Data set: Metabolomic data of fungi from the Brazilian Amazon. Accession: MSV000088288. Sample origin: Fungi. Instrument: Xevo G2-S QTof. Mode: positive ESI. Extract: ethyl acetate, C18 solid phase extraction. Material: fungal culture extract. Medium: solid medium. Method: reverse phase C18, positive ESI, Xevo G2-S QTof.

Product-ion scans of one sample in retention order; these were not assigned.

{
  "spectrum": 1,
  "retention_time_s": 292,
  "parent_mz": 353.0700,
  "mz": [282.0509, 310.0513, 320.0356, 321.0373, 321.0529, 321.0760, 323.0575, 338.0396, 338.0521, 353.0673],
  "intensity": [7.7, 10.5, 18.2, 31.8, 10.6, 7.7, 13.2, 23.1, 14.5, 100.0]
}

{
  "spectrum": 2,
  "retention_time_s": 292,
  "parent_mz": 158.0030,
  "mz": [102.0137, 102.0348, 110.0212, 111.0203, 120.0252, 125.9879, 128.9525, 130.0098, 141.9572, 158.0059],
  "intensity": [62.8, 89.1, 100.0, 47.1, 54.0, 33.5, 16.1, 46.9, 25.9, 20.8]
}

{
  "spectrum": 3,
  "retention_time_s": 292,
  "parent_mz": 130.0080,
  "mz": [101.9623, 102.0065, 102.0141, 103.9547, 113.9649, 114.0627, 115.0536, 115.9649, 117.9561, 120.0236],
  "intensity": [2.7, 8.6, 44.5, 7.0, 30.8, 3.0, 2.4, 11.6, 4.2, 100.0]
}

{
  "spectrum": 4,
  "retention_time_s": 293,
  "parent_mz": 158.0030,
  "mz": [102.0137, 102.0311, 102.0371, 106.9919, 110.0199, 111.0223, 111.0439, 112.0173, 120.0234, 130.0100],
  "intensity": [21.9, 28.1, 41.5, 17.5, 100.0, 30.4, 18.5, 18.9, 63.6, 21.7]
}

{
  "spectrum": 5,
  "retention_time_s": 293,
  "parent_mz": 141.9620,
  "mz": [100.9494, 102.0135, 111.0244, 116.0464, 116.0560, 120.0224, 120.0306, 120.0849, 121.0068, 125.9483],
  "intensity": [6.4, 100.0, 5.8, 7.2, 6.6, 60.1, 12.4, 20.9, 8.0, 7.0]
}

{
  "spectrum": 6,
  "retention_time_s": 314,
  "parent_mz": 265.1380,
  "mz": [103.0543, 115.0539, 117.0562, 118.0653, 120.0766, 120.0830, 142.0674, 181.0979, 187.0886, 188.0388],
  "intensity": [32.3, 9.4, 9.7, 100.0, 19.0, 55.1, 17.4, 10.8, 22.9, 10.9]
}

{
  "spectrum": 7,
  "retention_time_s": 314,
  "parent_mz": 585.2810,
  "mz": [118.0669, 120.0828, 174.0801, 202.0752, 220.1143, 237.1412, 248.1117, 265.1377, 266.1416, 293.1334],
  "intensity": [30.5, 24.7, 7.6, 11.5, 13.9, 11.2, 10.7, 100.0, 21.7, 18.1]
}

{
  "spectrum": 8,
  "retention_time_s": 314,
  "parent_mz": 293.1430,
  "mz": [120.0822, 220.1141, 237.1409, 248.1071, 265.1365, 266.1395, 276.1032],
  "intensity": [3.8, 4.0, 4.6, 5.5, 100.0, 22.4, 2.7]
}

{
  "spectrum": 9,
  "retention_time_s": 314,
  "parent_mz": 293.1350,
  "mz": [118.0665, 120.0819, 174.0796, 202.0760, 220.1142, 222.1289, 237.1414, 248.1097, 265.1367, 266.1393],
  "intensity": [61.3, 45.7, 13.6, 27.2, 33.1, 10.4, 16.2, 12.7, 100.0, 23.9]
}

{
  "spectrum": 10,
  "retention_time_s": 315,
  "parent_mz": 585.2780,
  "mz": [118.0665, 120.0818, 202.0748, 220.1129, 222.1290, 248.1098, 265.1360, 266.1382, 293.1313, 294.1336],
  "intensity": [21.1, 13.1, 4.4, 6.0, 5.0, 5.1, 86.8, 20.3, 100.0, 18.7]
}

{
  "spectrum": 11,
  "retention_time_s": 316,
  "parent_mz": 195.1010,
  "mz": [106.9918, 113.9634, 121.0985, 125.0025, 156.9653, 158.0016, 176.0136, 195.1001],
  "intensity": [11.9, 2.2, 2.6, 1.9, 3.0, 84.4, 5.0, 100.0]
}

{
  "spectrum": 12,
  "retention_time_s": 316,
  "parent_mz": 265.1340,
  "mz": [118.0645, 120.0785, 120.0870, 157.9980, 175.0496, 184.0499, 187.0792, 187.0875, 220.1144, 265.1310],
  "intensity": [59.2, 24.2, 21.5, 14.6, 11.1, 23.0, 21.9, 16.4, 18.2, 100.0]
}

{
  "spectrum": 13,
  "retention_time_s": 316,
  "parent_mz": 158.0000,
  "mz": [106.9914, 116.9748, 120.0195, 121.0047, 125.0017, 130.0076, 133.0612, 135.9436, 141.9558, 158.0020],
  "intensity": [100.0, 7.2, 3.4, 2.9, 15.3, 6.8, 2.5, 2.1, 2.7, 19.6]
}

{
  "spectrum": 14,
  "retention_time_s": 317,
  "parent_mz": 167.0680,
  "mz": [102.0114, 106.9908, 114.9720, 120.0221, 121.0635, 124.0504, 128.9476, 139.0735, 165.0513, 167.0690],
  "intensity": [18.9, 37.5, 37.0, 32.2, 100.0, 67.3, 24.6, 41.4, 26.3, 73.0]
}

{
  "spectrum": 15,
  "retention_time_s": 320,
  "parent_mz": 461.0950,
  "mz": [401.0706, 401.1522, 415.1210, 422.0916, 423.0307, 433.9015, 437.4325, 443.0692, 445.1661, 461.0936],
  "intensity": [3.7, 2.2, 1.3, 1.4, 1.7, 1.2, 1.3, 1.4, 1.6, 100.0]
}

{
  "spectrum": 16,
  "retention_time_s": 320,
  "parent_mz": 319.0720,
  "mz": [132.0444, 134.0590, 145.0324, 160.0389, 187.0532, 263.0792, 278.0780, 291.0759, 293.0844, 319.0714],
  "intensity": [54.1, 14.9, 5.9, 38.1, 6.4, 13.9, 6.9, 50.8, 9.3, 100.0]
}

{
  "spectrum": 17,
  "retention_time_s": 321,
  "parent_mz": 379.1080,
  "mz": [110.0191, 111.0191, 131.0358, 132.0441, 134.0596, 160.0382, 235.0848, 263.0800, 291.0757, 319.0696],
  "intensity": [18.8, 17.6, 19.7, 100.0, 40.4, 53.0, 16.2, 35.3, 55.3, 35.6]
}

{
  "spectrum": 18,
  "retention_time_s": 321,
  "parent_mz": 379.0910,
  "mz": [104.0489, 131.0360, 132.0439, 133.0456, 133.0523, 134.0591, 160.0387, 235.0832, 262.0698, 263.0802],
  "intensity": [9.9, 32.1, 100.0, 9.1, 7.9, 19.0, 16.9, 6.3, 6.6, 6.6]
}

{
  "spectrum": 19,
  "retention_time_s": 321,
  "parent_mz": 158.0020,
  "mz": [106.9921, 107.9954, 116.9736, 117.9338, 120.0225, 125.0022, 130.0067, 132.0436, 135.9445, 158.0022],
  "intensity": [100.0, 2.7, 2.3, 3.8, 2.7, 16.2, 4.8, 5.7, 2.6, 17.2]
}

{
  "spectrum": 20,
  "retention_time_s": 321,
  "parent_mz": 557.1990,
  "mz": [106.9910, 433.1372, 434.1448, 451.1416, 539.1772, 540.1804, 541.1841],
  "intensity": [4.1, 24.4, 7.0, 3.6, 100.0, 33.3, 7.7]
}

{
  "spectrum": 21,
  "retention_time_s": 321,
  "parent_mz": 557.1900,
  "mz": [388.1151, 433.1353, 434.1402, 435.1450, 445.1340, 446.1447, 539.1757, 540.1769, 541.1737, 541.1939],
  "intensity": [3.9, 100.0, 32.8, 5.6, 7.6, 3.5, 65.4, 22.9, 5.9, 3.6]
}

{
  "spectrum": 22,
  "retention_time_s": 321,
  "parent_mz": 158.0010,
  "mz": [102.0132, 102.0348, 110.0196, 111.0214, 112.0198, 120.0243, 125.9857, 128.9484, 130.0121, 158.0042],
  "intensity": [31.4, 100.0, 63.6, 52.3, 32.3, 53.9, 22.2, 30.1, 24.3, 38.8]
}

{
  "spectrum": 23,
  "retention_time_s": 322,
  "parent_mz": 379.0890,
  "mz": [147.1197, 291.0744, 291.1117, 319.0714, 319.0875, 320.0646, 320.0784, 321.0901, 321.0994, 322.0853],
  "intensity": [8.6, 21.0, 20.4, 100.0, 16.3, 12.3, 36.0, 10.5, 17.7, 9.0]
}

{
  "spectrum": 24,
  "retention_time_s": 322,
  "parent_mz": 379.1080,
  "mz": [134.0604, 160.0398, 263.0777, 291.0764, 292.0839, 319.0709, 320.0740, 321.0844, 322.0834, 322.0982],
  "intensity": [7.0, 19.9, 4.4, 28.0, 6.1, 100.0, 28.4, 44.7, 4.9, 5.5]
}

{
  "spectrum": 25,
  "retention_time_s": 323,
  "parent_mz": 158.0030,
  "mz": [102.0123, 102.0342, 106.9930, 110.0212, 111.0213, 112.0183, 120.0235, 121.0661, 130.0084, 146.0719],
  "intensity": [43.5, 63.3, 59.9, 100.0, 96.3, 31.7, 46.3, 27.5, 41.1, 39.7]
}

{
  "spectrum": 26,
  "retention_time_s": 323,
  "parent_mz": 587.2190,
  "mz": [137.0606, 405.1509, 433.1441, 434.1481, 445.1354, 445.1484, 446.1474, 569.1988, 570.2018, 571.2049],
  "intensity": [13.8, 3.2, 100.0, 31.3, 6.2, 16.4, 4.1, 97.0, 42.2, 7.4]
}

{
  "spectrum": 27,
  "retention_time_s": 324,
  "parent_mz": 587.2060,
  "mz": [137.0609, 231.0687, 365.1510, 388.1155, 405.1461, 433.1425, 434.1443, 445.1418, 569.1968, 570.2019],
  "intensity": [77.0, 12.0, 10.0, 11.3, 22.1, 100.0, 37.3, 19.5, 17.7, 10.2]
}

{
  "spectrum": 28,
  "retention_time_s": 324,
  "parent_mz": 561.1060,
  "mz": [102.0342, 546.0817, 561.1039],
  "intensity": [3.0, 0.7, 100.0]
}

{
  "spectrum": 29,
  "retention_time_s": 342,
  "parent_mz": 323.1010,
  "mz": [102.0131, 102.0348, 106.0651, 107.0496, 110.0205, 111.0204, 112.0179, 120.0233, 132.0441, 145.0293],
  "intensity": [10.3, 44.2, 19.7, 11.1, 38.1, 30.1, 14.2, 11.6, 45.2, 100.0]
}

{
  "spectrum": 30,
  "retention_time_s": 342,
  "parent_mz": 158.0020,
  "mz": [106.9919, 116.9765, 117.9336, 125.0035, 130.0063, 138.0359, 145.0317, 157.9994],
  "intensity": [100.0, 5.3, 2.3, 15.8, 6.5, 4.5, 2.8, 15.0]
}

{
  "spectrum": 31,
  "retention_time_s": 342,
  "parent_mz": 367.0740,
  "mz": [106.9939, 132.0437, 160.0392, 161.0419, 291.0757, 293.0904, 319.0695, 320.0794, 321.0772, 367.0719],
  "intensity": [15.0, 22.8, 100.0, 13.0, 82.9, 28.9, 48.7, 53.7, 15.6, 42.2]
}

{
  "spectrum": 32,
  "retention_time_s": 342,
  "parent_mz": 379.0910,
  "mz": [131.0383, 132.0450, 133.0495, 160.0392, 235.0934, 263.0827, 290.0717, 291.0722, 291.0835, 319.0714],
  "intensity": [10.9, 100.0, 8.3, 29.2, 12.3, 14.3, 7.9, 18.1, 11.7, 11.6]
}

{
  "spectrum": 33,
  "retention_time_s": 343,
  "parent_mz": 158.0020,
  "mz": [106.9913, 111.0413, 116.9750, 119.1203, 120.0247, 121.0628, 124.9995, 130.0005, 132.0460, 142.0732],
  "intensity": [100.0, 12.3, 42.3, 11.8, 30.0, 12.1, 21.4, 13.4, 12.3, 14.3]
}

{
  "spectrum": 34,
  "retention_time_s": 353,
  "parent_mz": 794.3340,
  "mz": [102.0338, 110.0202, 111.0202, 731.3436, 732.3511, 733.3501, 748.3458, 749.3475, 766.3306, 794.3356],
  "intensity": [6.2, 3.4, 3.8, 26.9, 12.3, 4.0, 8.2, 3.6, 3.2, 100.0]
}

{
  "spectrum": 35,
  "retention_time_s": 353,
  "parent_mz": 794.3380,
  "mz": [227.0828, 342.1836, 359.2100, 374.1536, 731.3345, 731.3567, 766.3419, 767.3450, 768.3427, 794.3365],
  "intensity": [14.9, 20.4, 26.9, 15.3, 18.4, 17.9, 100.0, 60.0, 19.6, 65.0]
}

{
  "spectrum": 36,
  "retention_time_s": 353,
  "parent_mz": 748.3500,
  "mz": [720.3541, 748.3410],
  "intensity": [0.6, 100.0]
}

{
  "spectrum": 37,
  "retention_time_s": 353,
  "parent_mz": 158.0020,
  "mz": [102.0107, 106.9914, 107.0499, 121.0645, 128.0632, 129.0683, 131.0447, 131.0858, 133.0618, 146.0708],
  "intensity": [27.5, 93.5, 27.5, 100.0, 27.1, 42.7, 42.1, 28.1, 26.5, 92.7]
}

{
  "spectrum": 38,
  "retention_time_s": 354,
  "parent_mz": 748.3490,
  "mz": [172.1147, 342.1860, 359.2118, 544.2635, 601.2850, 623.3073, 720.3611, 721.3640, 722.3656, 748.3558],
  "intensity": [11.8, 19.5, 8.9, 16.0, 19.9, 9.7, 100.0, 52.2, 15.5, 59.5]
}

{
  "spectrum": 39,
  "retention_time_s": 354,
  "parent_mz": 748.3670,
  "mz": [120.0817, 172.1133, 175.0877, 195.1146, 217.1357, 245.1305, 260.1057, 342.1836, 544.2594, 720.3502],
  "intensity": [58.6, 100.0, 40.9, 23.1, 41.7, 35.8, 23.0, 40.6, 22.5, 38.1]
}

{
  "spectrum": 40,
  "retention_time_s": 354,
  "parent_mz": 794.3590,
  "mz": [120.0827, 172.1114, 721.1290, 731.3474, 732.3468, 766.3372, 774.7919, 775.2839, 775.3230],
  "intensity": [97.4, 37.4, 26.3, 100.0, 69.9, 30.7, 38.7, 29.8, 36.5]
}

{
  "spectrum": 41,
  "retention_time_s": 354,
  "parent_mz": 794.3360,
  "mz": [342.1758, 359.2056, 602.2845, 731.3382, 732.3437, 733.3406, 733.3697, 766.3160, 767.3432, 794.3281],
  "intensity": [1.5, 2.4, 1.4, 26.9, 14.2, 1.6, 1.0, 2.0, 1.7, 100.0]
}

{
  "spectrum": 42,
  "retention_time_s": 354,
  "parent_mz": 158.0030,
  "mz": [103.0538, 115.0535, 117.0684, 119.0469, 121.0620, 121.0683, 128.0611, 131.0497, 145.0674, 146.0739],
  "intensity": [66.8, 34.9, 62.9, 22.7, 20.0, 20.4, 48.4, 100.0, 35.5, 28.7]
}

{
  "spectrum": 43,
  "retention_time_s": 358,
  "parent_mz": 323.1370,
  "mz": [104.0485, 116.0493, 118.0635, 119.0714, 132.0799, 144.0419, 157.0749, 173.0682, 185.0716, 201.1001],
  "intensity": [59.2, 28.8, 83.2, 100.0, 20.3, 18.4, 39.2, 27.8, 45.2, 25.3]
}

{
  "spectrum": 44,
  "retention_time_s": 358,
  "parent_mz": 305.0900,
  "mz": [118.0648, 132.0445, 262.0834, 263.0551, 270.1405, 277.0971, 278.1005, 291.1042, 291.1169, 305.0923],
  "intensity": [0.6, 1.8, 0.7, 0.5, 0.9, 1.7, 0.6, 0.6, 0.9, 100.0]
}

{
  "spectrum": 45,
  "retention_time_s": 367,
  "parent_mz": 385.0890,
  "mz": [102.0349, 132.0461, 160.0403, 215.0488, 254.0697, 309.0871, 310.0939, 319.0770, 337.0862, 357.0904],
  "intensity": [69.8, 57.6, 100.0, 21.9, 14.6, 25.4, 15.1, 30.2, 26.6, 21.5]
}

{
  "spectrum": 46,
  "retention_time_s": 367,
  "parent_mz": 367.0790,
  "mz": [131.0359, 132.0445, 133.0460, 153.0542, 211.0487, 236.0908, 262.0753, 263.0852, 291.0750, 291.0868],
  "intensity": [45.9, 100.0, 20.2, 26.2, 36.4, 24.0, 20.5, 18.5, 19.5, 16.8]
}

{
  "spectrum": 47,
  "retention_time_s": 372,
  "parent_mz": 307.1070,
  "mz": [118.0642, 134.0583, 145.0270, 146.0314, 162.0514, 172.0357, 173.0697, 179.0634, 262.0831, 290.0772],
  "intensity": [17.5, 25.4, 100.0, 8.5, 6.7, 5.1, 7.6, 4.1, 18.6, 19.3]
}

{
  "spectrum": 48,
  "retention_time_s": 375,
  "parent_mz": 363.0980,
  "mz": [132.0462, 133.0526, 144.0485, 160.0415, 187.0524, 274.0778, 275.0866, 293.0985, 302.0725, 303.0810],
  "intensity": [100.0, 10.5, 8.5, 11.2, 8.2, 8.6, 23.4, 13.1, 8.2, 16.6]
}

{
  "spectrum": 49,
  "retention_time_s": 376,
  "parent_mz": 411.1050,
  "mz": [102.0348, 116.0499, 117.0582, 132.0450, 144.0446, 159.0317, 160.0394, 275.0830, 303.0772, 304.0813],
  "intensity": [18.2, 17.0, 66.0, 100.0, 89.7, 20.0, 81.1, 64.1, 84.5, 22.0]
}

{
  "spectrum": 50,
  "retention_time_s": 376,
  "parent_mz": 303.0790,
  "mz": [117.0589, 132.0439, 275.0822, 276.0941, 277.0970, 303.0792],
  "intensity": [0.7, 1.1, 0.5, 0.7, 1.7, 100.0]
}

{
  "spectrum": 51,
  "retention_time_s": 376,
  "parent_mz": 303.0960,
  "mz": [132.0461, 133.0518, 144.0457, 160.0414, 161.0489, 234.0967, 247.0929, 275.0845, 276.0889, 277.1006],
  "intensity": [92.6, 8.6, 22.1, 35.3, 18.3, 8.3, 9.0, 100.0, 26.6, 35.8]
}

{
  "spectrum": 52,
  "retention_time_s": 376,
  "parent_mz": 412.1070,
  "mz": [117.0592, 132.0458, 144.0458, 160.0396, 275.0855, 276.0898, 277.0945, 303.0797, 304.0860, 305.0891],
  "intensity": [30.8, 63.0, 32.2, 34.8, 23.1, 43.2, 18.6, 52.5, 100.0, 39.4]
}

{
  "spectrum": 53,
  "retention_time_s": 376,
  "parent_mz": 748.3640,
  "mz": [120.0818, 126.0579, 172.1138, 175.0877, 195.1142, 217.1404, 242.0970, 245.1306, 342.1904, 407.1733],
  "intensity": [76.3, 25.6, 100.0, 25.1, 28.3, 27.4, 25.9, 30.3, 31.2, 25.1]
}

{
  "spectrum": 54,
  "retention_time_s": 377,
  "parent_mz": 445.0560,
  "mz": [160.0410, 292.0870, 293.0938, 320.0829, 321.0881, 322.0917, 338.0923, 380.1039, 381.1120, 382.1145],
  "intensity": [3.8, 15.7, 10.8, 100.0, 48.1, 8.2, 5.7, 10.0, 37.8, 9.5]
}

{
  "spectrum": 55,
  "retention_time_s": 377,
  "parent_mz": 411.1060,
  "mz": [117.0585, 132.0459, 144.0451, 160.0406, 248.0971, 275.0853, 276.0911, 303.0793, 304.0856, 305.0924],
  "intensity": [29.6, 98.1, 31.4, 41.1, 13.3, 37.1, 34.2, 100.0, 65.6, 12.0]
}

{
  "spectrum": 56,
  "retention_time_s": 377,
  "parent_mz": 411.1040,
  "mz": [104.0520, 116.0508, 117.0589, 132.0461, 133.0492, 144.0462, 160.0415, 275.0847, 303.0803, 304.0831],
  "intensity": [10.7, 10.1, 40.9, 100.0, 13.7, 54.0, 43.8, 38.5, 47.8, 15.2]
}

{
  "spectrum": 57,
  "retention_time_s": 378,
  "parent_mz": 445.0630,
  "mz": [292.0910, 293.0974, 320.0866, 321.0919, 322.0953, 338.0963, 351.1048, 380.1078, 381.1159, 382.1190],
  "intensity": [16.2, 9.6, 100.0, 43.3, 8.4, 5.4, 4.1, 8.8, 36.7, 9.4]
}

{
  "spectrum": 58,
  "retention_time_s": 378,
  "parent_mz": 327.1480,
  "mz": [103.0568, 116.0527, 117.0594, 118.0683, 120.0836, 121.0870, 128.0502, 131.0393, 132.0457, 134.0628],
  "intensity": [28.3, 3.8, 7.5, 3.9, 100.0, 7.8, 3.9, 4.6, 11.3, 14.0]
}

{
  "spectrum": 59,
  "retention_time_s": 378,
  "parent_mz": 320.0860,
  "mz": [131.0402, 132.0480, 133.0554, 160.0436, 235.0930, 236.1006, 264.0967, 292.0915, 293.0967, 320.0871],
  "intensity": [47.3, 69.6, 44.6, 53.2, 25.7, 42.3, 71.2, 100.0, 52.1, 67.0]
}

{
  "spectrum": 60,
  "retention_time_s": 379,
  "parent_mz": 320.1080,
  "mz": [104.0516, 105.0353, 105.0591, 131.0395, 132.0469, 133.0536, 134.0618, 181.0798, 207.0950, 235.0912],
  "intensity": [16.8, 11.8, 19.9, 47.8, 100.0, 26.1, 12.7, 7.5, 9.2, 10.6]
}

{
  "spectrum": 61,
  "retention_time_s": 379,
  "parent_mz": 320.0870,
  "mz": [131.0386, 132.0470, 160.0434, 264.0951, 292.0905, 293.0948, 320.0855],
  "intensity": [0.6, 1.0, 0.7, 1.1, 6.7, 3.7, 100.0]
}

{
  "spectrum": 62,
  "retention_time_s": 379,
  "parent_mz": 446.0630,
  "mz": [160.0422, 292.0899, 293.0952, 294.0997, 320.0852, 321.0899, 322.0947, 339.1025, 381.1140, 382.1184],
  "intensity": [7.3, 19.2, 19.5, 7.8, 96.7, 100.0, 32.4, 6.6, 39.6, 33.3]
}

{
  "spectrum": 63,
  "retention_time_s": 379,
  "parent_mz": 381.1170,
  "mz": [131.0378, 132.0463, 133.0516, 134.0614, 150.0557, 160.0414, 161.0467, 229.0645, 264.0934, 292.0891],
  "intensity": [12.5, 100.0, 18.7, 19.6, 6.7, 48.7, 7.7, 7.6, 10.0, 13.4]
}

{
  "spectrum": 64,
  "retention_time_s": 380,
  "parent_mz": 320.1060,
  "mz": [105.0588, 131.0382, 132.0477, 133.0552, 134.0603, 160.0401, 292.0883, 293.0884, 293.0999],
  "intensity": [19.1, 17.2, 47.6, 12.3, 13.9, 12.4, 100.0, 31.6, 24.0]
}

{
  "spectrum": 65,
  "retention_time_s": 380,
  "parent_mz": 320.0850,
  "mz": [131.0392, 132.0470, 133.0546, 134.0624, 160.0422, 236.0974, 264.0958, 292.0902, 293.0957, 320.0850],
  "intensity": [57.1, 80.8, 35.3, 15.8, 49.0, 40.3, 55.5, 100.0, 41.5, 55.1]
}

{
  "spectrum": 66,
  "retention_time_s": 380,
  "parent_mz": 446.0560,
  "mz": [132.0465, 133.0522, 160.0414, 264.0944, 265.0989, 292.0907, 293.0953, 309.0926, 320.0847, 321.0907],
  "intensity": [100.0, 48.5, 84.4, 45.1, 41.5, 86.2, 87.1, 36.4, 68.8, 78.0]
}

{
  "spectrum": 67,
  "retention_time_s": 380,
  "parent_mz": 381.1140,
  "mz": [104.0486, 104.0554, 105.0361, 105.0593, 131.0400, 132.0475, 133.0530, 134.0643, 160.0418, 201.0684],
  "intensity": [5.3, 3.8, 3.9, 7.8, 19.8, 100.0, 17.5, 15.4, 13.8, 3.9]
}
